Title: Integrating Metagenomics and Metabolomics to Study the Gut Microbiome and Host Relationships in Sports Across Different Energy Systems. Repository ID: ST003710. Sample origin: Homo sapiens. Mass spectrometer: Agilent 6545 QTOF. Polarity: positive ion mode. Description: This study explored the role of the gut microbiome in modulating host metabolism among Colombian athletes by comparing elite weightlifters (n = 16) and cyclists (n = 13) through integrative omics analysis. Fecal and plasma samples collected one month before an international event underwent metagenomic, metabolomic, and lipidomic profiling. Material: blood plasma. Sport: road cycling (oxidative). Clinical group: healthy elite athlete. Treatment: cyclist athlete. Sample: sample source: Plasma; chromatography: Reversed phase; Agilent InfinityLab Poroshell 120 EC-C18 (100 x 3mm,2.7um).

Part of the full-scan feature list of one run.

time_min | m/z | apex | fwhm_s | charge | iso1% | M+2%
10.94 | 582.296 | 4.7e3 | 5 | 1 | 43 | -
10.94 | 524.294 | 3.0e3 | 4 | - | - | -
10.94 | 571.213 | 1.6e3 | 4 | - | - | -
10.96 | 643.258 | 2.7e3 | 8 | 1 | 50 | -
10.96 | 586.309 | 2.5e3 | 4 | - | - | -
10.96 | 526.330 | 1.3e3 | 4 | - | - | -
10.98 | 135.044 | 4.8e3 | 92 | - | - | -
10.99 | 369.352 | 1.4e3 | 36 | - | - | -
11.01 | 116.972 | 1.8e3 | 11 | - | - | -
11.03 | 293.175 | 3.7e3 | 5 | - | - | -
11.03 | 415.320 | 2.0e3 | 5 | - | - | -
11.03 | 397.310 | 1.9e3 | 4 | - | - | -
11.04 | 140.068 | 1.5e3 | 22 | - | - | -
11.04 | 281.246 | 1.3e3 | 8 | - | - | -
11.06 | 338.342 | 3.3e3 | 12 | 1 | 30 | -
11.06 | 279.232 | 1.5e3 | 9 | - | - | -
11.06 | 165.055 | 1.3e3 | 21 | - | - | -
11.07 | 500.275 | 7.0e3 | 4 | - | - | -
11.07 | 460.283 | 3.8e3 | 5 | - | - | -
11.07 | 306.280 | 2.4e3 | 4 | - | - | -
11.09 | 508.341 | 3.4e3 | 6 | 1 | 32 | -
11.09 | 524.277 | 3.3e3 | 3 | - | - | -
11.09 | 256.300 | 2.5e3 | 6 | - | - | -
11.09 | 302.215 | 1.3e3 | 18 | - | - | -
11.11 | 606.297 | 3.5e3 | 4 | - | - | -
11.11 | 997.625 | 3.2e3 | 3 | - | - | -
11.11 | 642.247 | 2.6e3 | 3 | - | - | -
11.11 | 610.307 | 1.4e3 | 7 | - | - | -
11.12 | 1021.625 | 8.0e3 | 4 | - | - | -
11.12 | 548.300 | 7.9e3 | 4 | 2 | 40 | -
11.12 | 806.464 | 7.8e3 | 4 | - | - | -
11.12 | 790.991 | 5.0e3 | 3 | 2 | 82 | -
11.12 | 532.321 | 4.5e3 | 4 | 2 | 53 | -
11.12 | 483.248 | 4.4e3 | 7 | 1 | 47 | -
11.12 | 549.300 | 4.2e3 | 4 | 1 | 26 | -
11.12 | 865.342 | 4.1e3 | 6 | 1 | 48 | -
11.12 | 604.292 | 3.7e3 | 6 | - | - | -
11.12 | 361.274 | 3.5e3 | 7 | - | - | -
11.12 | 1084.642 | 3.3e3 | 4 | - | - | -
11.12 | 637.420 | 3.2e3 | 5 | 1 | 38 | -
11.12 | 578.258 | 2.5e3 | 5 | - | - | -
11.12 | 557.787 | 2.3e3 | 6 | - | - | -
11.12 | 364.186 | 1.7e3 | 4 | - | - | -
11.12 | 622.265 | 1.5e3 | 7 | - | - | -
11.12 | 1045.624 | 1.3e3 | 4 | - | - | -
11.14 | 125.000 | 7.8e3 | 6 | - | - | -
11.14 | 1090.127 | 7.5e3 | 5 | 2 | 157 | -
11.14 | 281.296 | 7.1e3 | 4 | - | - | -
11.14 | 574.261 | 6.7e3 | 6 | 1 | 47 | 66
11.14 | 258.110 | 6.4e3 | 5 | - | - | -
11.14 | 623.440 | 6.2e3 | 4 | - | - | -
11.14 | 539.313 | 5.4e3 | 5 | 2 | 72 | -
11.14 | 531.324 | 4.7e3 | 5 | 2 | 63 | -
11.14 | 798.978 | 3.4e3 | 4 | - | - | -
11.14 | 240.100 | 3.1e3 | 5 | - | - | -
11.14 | 591.262 | 2.7e3 | 5 | - | - | -
11.14 | 312.029 | 2.4e3 | 5 | - | - | -
11.14 | 1077.123 | 2.1e3 | 4 | - | - | -
11.14 | 1096.595 | 2.1e3 | 5 | - | - | -
11.14 | 810.978 | 1.7e3 | 4 | - | - | -
11.14 | 386.327 | 1.6e3 | 4 | - | - | -
11.14 | 817.957 | 1.6e3 | 4 | - | - | -
11.14 | 822.975 | 1.4e3 | 4 | - | - | -
11.16 | 1074.657 | 6.8e3 | 4 | 2 | 101 | -
11.16 | 803.986 | 6.6e3 | 4 | 2 | 90 | -
11.16 | 526.330 | 5.2e3 | 5 | - | - | -
11.16 | 819.965 | 4.7e3 | 5 | 2 | 82 | -
11.16 | 558.795 | 4.4e3 | 5 | - | - | -
11.16 | 818.463 | 3.8e3 | 5 | 2 | 151 | -
11.16 | 1087.158 | 3.2e3 | 4 | - | - | -
11.16 | 615.263 | 3.1e3 | 6 | 1 | 53 | 35
11.16 | 559.801 | 3.0e3 | 4 | - | - | -
11.16 | 802.991 | 2.6e3 | 4 | 2 | 107 | -
11.16 | 571.298 | 2.5e3 | 5 | 2 | 36 | -
11.16 | 588.314 | 2.4e3 | 8 | 1 | 53 | -
11.16 | 814.988 | 2.0e3 | 5 | 2 | 70 | -
11.16 | 1093.134 | 2.0e3 | 4 | - | - | -
11.16 | 560.799 | 1.9e3 | 5 | - | - | -
11.16 | 480.344 | 1.8e3 | 14 | - | - | -
11.16 | 603.262 | 1.4e3 | 7 | - | - | -
11.16 | 1071.650 | 1.3e3 | 4 | - | - | -
11.17 | 643.257 | 5.6e3 | 5 | 1 | 40 | -
11.17 | 586.309 | 4.5e3 | 5 | - | - | -
11.17 | 815.984 | 4.2e3 | 5 | 2 | 67 | -
11.17 | 598.260 | 3.1e3 | 4 | - | - | -
11.17 | 889.342 | 2.6e3 | 3 | - | - | -
11.17 | 600.261 | 2.5e3 | 5 | 1 | 62 | -
11.17 | 829.954 | 2.0e3 | 5 | 2 | 162 | -
11.17 | 570.795 | 2.0e3 | 5 | 1 | 46 | -
11.17 | 1099.163 | 1.6e3 | 5 | - | - | -
11.17 | 639.263 | 1.2e3 | 4 | - | - | -
11.19 | 609.228 | 3.3e3 | 9 | 1 | 50 | 48
11.19 | 658.291 | 3.3e3 | 5 | - | - | -
11.19 | 472.343 | 2.7e3 | 3 | - | - | -
11.19 | 633.230 | 2.6e3 | 4 | - | - | -
11.19 | 630.296 | 2.5e3 | 9 | - | - | -
11.19 | 687.244 | 2.4e3 | 8 | - | - | -
11.19 | 682.290 | 2.0e3 | 4 | - | - | -
11.19 | 640.284 | 1.4e3 | 8 | - | - | -
11.19 | 666.246 | 1.3e3 | 4 | - | - | -
